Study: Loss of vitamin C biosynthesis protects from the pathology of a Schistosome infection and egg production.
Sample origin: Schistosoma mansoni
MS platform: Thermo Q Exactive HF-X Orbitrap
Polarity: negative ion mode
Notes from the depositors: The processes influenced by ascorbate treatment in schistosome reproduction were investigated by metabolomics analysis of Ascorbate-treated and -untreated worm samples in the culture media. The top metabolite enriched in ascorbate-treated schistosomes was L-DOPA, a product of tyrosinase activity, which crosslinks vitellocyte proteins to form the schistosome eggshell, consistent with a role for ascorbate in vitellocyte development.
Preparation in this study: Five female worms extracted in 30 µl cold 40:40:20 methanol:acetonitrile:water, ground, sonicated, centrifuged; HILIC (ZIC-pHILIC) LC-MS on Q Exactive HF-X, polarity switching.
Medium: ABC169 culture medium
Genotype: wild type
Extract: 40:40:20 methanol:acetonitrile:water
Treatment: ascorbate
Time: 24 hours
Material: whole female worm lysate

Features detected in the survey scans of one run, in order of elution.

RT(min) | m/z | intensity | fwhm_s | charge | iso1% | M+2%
1.11 | 70.817 | 2.8e6 | 10 | - | - | -
1.11 | 339.327 | 2.7e6 | 12 | - | - | -
1.11 | 891.530 | 2.3e6 | 6 | - | - | -
1.11 | 325.275 | 2.1e6 | 8 | - | - | -
1.11 | 696.315 | 1.8e6 | 7 | - | - | -
1.11 | 284.357 | 1.6e6 | 10 | - | - | -
1.11 | 409.405 | 1.6e6 | 10 | - | - | -
1.13 | 224.028 | 2.6e6 | 9 | - | - | -
1.13 | 139.040 | 2.5e6 | 15 | - | - | -
1.13 | 337.184 | 2.3e6 | 10 | - | - | -
1.13 | 332.268 | 2.1e6 | 9 | - | - | -
1.13 | 427.237 | 1.9e6 | 10 | - | - | -
1.13 | 374.245 | 1.8e6 | 7 | - | - | -
1.13 | 363.221 | 1.8e6 | 9 | - | - | -
1.13 | 70.818 | 1.7e6 | 6 | - | - | -
1.13 | 254.163 | 1.7e6 | 9 | - | - | -
1.13 | 337.311 | 1.7e6 | 10 | - | - | -
1.13 | 227.197 | 1.6e6 | 9 | - | - | -
1.13 | 77.830 | 1.5e6 | 16 | - | - | -
1.13 | 237.223 | 1.3e6 | 10 | - | - | -
1.13 | 205.105 | 1.2e6 | 16 | - | - | -
1.13 | 77.819 | 1.1e6 | 12 | - | - | -
1.15 | 291.079 | 2.9e6 | 6 | - | - | -
1.15 | 295.137 | 2.6e6 | 9 | - | - | -
1.15 | 295.264 | 2.5e6 | 15 | - | - | -
1.15 | 301.217 | 2.4e6 | 7 | - | - | -
1.15 | 469.283 | 2.4e6 | 6 | - | - | -
1.15 | 335.190 | 2.4e6 | 7 | - | - | -
1.15 | 349.205 | 2.4e6 | 6 | - | - | -
1.15 | 353.343 | 2.2e6 | 11 | - | - | -
1.15 | 341.180 | 1.9e6 | 11 | - | - | -
1.15 | 291.160 | 1.7e6 | 8 | - | - | -
1.15 | 341.306 | 1.7e6 | 10 | - | - | -
1.15 | 381.374 | 1.5e6 | 11 | - | - | -
1.15 | 313.275 | 1.5e6 | 12 | - | - | -
1.15 | 77.887 | 1.4e6 | 16 | - | - | -
1.15 | 327.254 | 1.4e6 | 15 | - | - | -
1.15 | 367.285 | 1.3e6 | 6 | - | - | -
1.15 | 77.853 | 1.2e6 | 11 | - | - | -
1.16 | 299.026 | 3.0e6 | 8 | - | - | -
